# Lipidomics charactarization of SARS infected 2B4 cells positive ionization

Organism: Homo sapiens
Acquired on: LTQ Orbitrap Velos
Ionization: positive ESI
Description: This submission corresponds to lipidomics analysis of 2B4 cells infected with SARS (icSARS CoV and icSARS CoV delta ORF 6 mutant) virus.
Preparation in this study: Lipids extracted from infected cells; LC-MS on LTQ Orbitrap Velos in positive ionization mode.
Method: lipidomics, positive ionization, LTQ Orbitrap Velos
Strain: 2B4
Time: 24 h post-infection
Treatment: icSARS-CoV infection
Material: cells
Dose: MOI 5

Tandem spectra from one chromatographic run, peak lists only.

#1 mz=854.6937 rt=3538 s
- >25%: 184.0267 713.6766
- <25%: 185.0217 655.6462 671.7567 711.7267 712.6878 714.3676 794.6010 795.6313 796.6513

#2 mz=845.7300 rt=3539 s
- >25%: 183.9980
- <25%: 184.9843 186.0537 507.3514 585.6278 660.6987 683.7185 786.7053 787.5912 826.9091 827.7750

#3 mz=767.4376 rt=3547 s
- >25%: 375.3527 393.3805 626.6224 750.5280
- <25%: 184.0008 339.9831 625.5920 627.7031 642.7797 707.5975 708.5451 749.0952 749.8882

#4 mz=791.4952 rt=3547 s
- >25%: 184.0344 417.4432 435.4609 606.6071
- <25%: 185.0174 186.0007 321.9175 605.5956 649.6579 650.5723 731.5604 732.6063 747.5669 774.3694

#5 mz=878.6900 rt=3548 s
- >25%: 184.0137 737.6959
- <25%: 184.8583 577.5721 579.5845 592.5596 605.6644 695.7162 742.6766 747.7565 761.6924 791.4808 793.6226 796.6891 819.7125 860.7616 861.8041

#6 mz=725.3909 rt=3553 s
- >25%: 351.3433 364.2497 365.2551 666.5286 707.7642 708.4149
- <25%: 333.3370 339.9953 361.2426 362.2557 600.5602 601.5967 627.6486 669.4726 681.6313 682.6155 706.9266

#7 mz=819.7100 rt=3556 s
- >25%: 183.9997
- <25%: 184.9955 186.0111 463.2697 634.6492 800.7432 801.7595

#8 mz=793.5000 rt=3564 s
- >25%: 184.0056 417.4403 435.4504 436.4895 437.4399 652.5816 776.4885
- <25%: 185.0039 321.9261 323.0804 324.0795 418.4852 419.4277 606.5689 608.6546 651.5629 733.5054 775.7927

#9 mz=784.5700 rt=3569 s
- >25%: 184.0301 725.5992
- <25%: 185.0589 390.2832 392.2859 393.3742 395.3750 420.2420 421.3758 446.3620 448.3682 599.6649 601.5336 643.6804 724.5644 749.6713 766.6240 767.6144

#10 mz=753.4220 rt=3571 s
- >25%: 361.3186 379.3594 392.2734 736.4241
- <25%: 339.9719 362.2487 364.2474 365.2248 390.3132 393.2700 612.5597 697.5754 709.5825 734.7009 735.7466

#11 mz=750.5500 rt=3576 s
- >25%: 364.2397 387.2932 390.2603 392.2823 732.5634
- <25%: 184.0079 185.0519 359.2142 361.2674 365.2564 366.2559 386.3190 609.5732 626.5488 707.6307

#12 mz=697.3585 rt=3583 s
- >25%: 323.2959 339.9839 678.7186 679.7050 680.3406
- <25%: 305.2845 311.3260 573.5156 599.5114 641.5555 681.0035

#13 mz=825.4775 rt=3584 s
- >25%: 451.4703 808.5094
- <25%: 184.0226 525.4274 526.4423 549.5275 550.5170 551.4824 552.4928 553.4736 579.5118 580.4967 644.6938 684.6517 765.6342 766.6474 806.9742 807.8782

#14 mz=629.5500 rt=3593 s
- >25%: 341.3004 342.2957 343.3071
- <25%: 163.0707 173.0647 175.2182 189.1328 201.1811 264.2376 267.2565 269.2690 271.2080 289.3003 292.3478 327.2772 345.2779 611.6707 612.6725

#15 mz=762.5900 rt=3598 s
- >25%: 184.0017
- <25%: 185.0000 185.9927 378.2490 577.5355 762.5847

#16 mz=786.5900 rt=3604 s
- >25%: 184.0287 392.2939 395.3434 448.3553
- <25%: 185.0190 339.2776 364.2462 367.3036 390.2818 420.3191 474.3881 522.3812 645.6395 768.6666

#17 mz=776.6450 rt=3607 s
- >25%: 184.0191 392.3130
- <25%: 184.9324 385.2734 387.3600 390.2728 577.6274 591.5761 635.6342 733.5745 758.5968 776.6560

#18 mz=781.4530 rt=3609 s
- >25%: 389.3906 407.4180 764.3465
- <25%: 339.9971 656.6682 657.7435 721.5748

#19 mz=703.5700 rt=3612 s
- >25%: 184.0291
- <25%: 339.2656 340.2343 364.2347 365.2503 685.5746

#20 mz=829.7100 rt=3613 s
- >25%: 184.0264
- <25%: 185.0078 630.6005 667.7141 688.6772 771.6069 811.7530

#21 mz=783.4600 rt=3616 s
- >25%: 389.4173 391.4247 407.4127 408.4294 409.4213 723.5439 724.5618 766.3647
- <25%: 184.0441 339.9994 341.1176 341.9744 390.4300 599.5665 600.5560 642.7156 658.7600 765.0371

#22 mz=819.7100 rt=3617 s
- >25%: 184.0150
- <25%: 185.0166 186.0186 463.3118 634.6478 760.6949 800.7835 801.7441

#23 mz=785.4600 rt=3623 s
- >25%: 183.9931 391.3803 408.3839 409.3990 725.4996 768.4495
- <25%: 185.0058 341.9376 389.3638 390.3811 392.3348 407.4094 410.4122 411.4832 601.5507 724.5090 726.5289 767.7000

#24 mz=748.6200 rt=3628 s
- >25%: 184.0074 364.2454 385.2485 607.5846
- <25%: 185.0172 186.0354 266.2106 359.2849 390.3054 563.5577 605.6574 625.6801 705.6167 730.5258

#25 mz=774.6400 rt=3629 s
- >25%: 184.0187
- <25%: 184.9759 385.2565 390.2914 589.6204 633.6433 731.5219 756.5841

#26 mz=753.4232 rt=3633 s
- >25%: 361.3187 379.3489 392.2842 393.2824 735.7764 736.4613
- <25%: 339.9902 362.2606 364.2711 365.3009 379.9787 389.2905 390.3372 612.5906 709.6343 710.6033 734.7176

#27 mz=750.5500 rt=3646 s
- >25%: 184.0717 185.0753 387.2852
- <25%: 91.0537 93.0691 95.0847 105.0689 117.0686 119.0845 121.1000 129.0534 133.1002 186.0762 266.2821 359.2542 361.2704 364.2589 390.2738

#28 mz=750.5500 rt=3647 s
- >25%: 364.2480 387.2737 390.2634 392.2729 732.5524
- <25%: 184.0093 184.9941 266.3254 359.2416 361.2257 365.2706 366.2441 386.2742 609.5607 626.6199 707.6138

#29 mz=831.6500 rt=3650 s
- >25%: 690.6874
- <25%: 184.0290 689.8083 691.4247

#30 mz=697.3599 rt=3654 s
- >25%: 323.2734 678.7166 679.7192
- <25%: 305.2799 340.0825 573.5813 661.6796 680.3712
